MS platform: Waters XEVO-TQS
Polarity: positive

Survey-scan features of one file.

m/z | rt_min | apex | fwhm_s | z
224.094 | 4.49 | 6.5e6 | 125 | -
224.158 | 4.49 | 6.4e6 | 112 | -
190.875 | 4.49 | 6.2e6 | 131 | -
275.170 | 4.49 | 6.1e6 | 128 | -
330.150 | 4.49 | 5.8e6 | 112 | -
336.807 | 4.49 | 5.8e6 | 166 | -
329.574 | 4.49 | 5.8e6 | 55 | -
190.683 | 4.49 | 5.6e6 | 134 | -
260.833 | 4.49 | 5.5e6 | 84 | -
286.563 | 4.49 | 5.3e6 | 68 | -
329.702 | 4.49 | 5.2e6 | 37 | -
147.032 | 4.49 | 4.6e6 | 55 | -
334.247 | 4.54 | 8.4e6 | 118 | -
315.045 | 4.54 | 8.3e6 | 90 | -
288.739 | 4.54 | 8.2e6 | 103 | -
288.227 | 4.54 | 7.2e6 | 99 | -
402.924 | 4.54 | 6.2e6 | 99 | -
287.203 | 4.54 | 6.2e6 | 128 | -
288.483 | 4.54 | 6.1e6 | 118 | -
343.784 | 4.54 | 5.9e6 | 15 | -
302.756 | 4.54 | 5.8e6 | 90 | -
287.267 | 4.54 | 5.5e6 | 46 | -
343.911 | 4.54 | 5.0e6 | 118 | -
311.845 | 4.54 | 5.0e6 | 119 | -
387.243 | 4.54 | 4.9e6 | 24 | -
312.101 | 4.54 | 4.9e6 | 33 | -
264.545 | 4.54 | 4.6e6 | 56 | -
386.283 | 4.59 | 8.0e6 | 106 | -
191.131 | 4.59 | 6.5e6 | 122 | -
166.809 | 4.59 | 6.0e6 | 131 | -
386.475 | 4.59 | 5.0e6 | 43 | -
402.860 | 4.59 | 5.0e6 | 93 | -
429.486 | 4.64 | 7.3e6 | 122 | -
274.978 | 4.64 | 6.3e6 | 131 | -
287.139 | 4.64 | 6.1e6 | 103 | -
407.853 | 4.64 | 6.0e6 | 69 | -
401.452 | 4.64 | 5.8e6 | 74 | -
146.840 | 4.64 | 5.4e6 | 59 | -
166.553 | 4.64 | 5.0e6 | 69 | -
314.533 | 4.64 | 5.0e6 | 61 | -
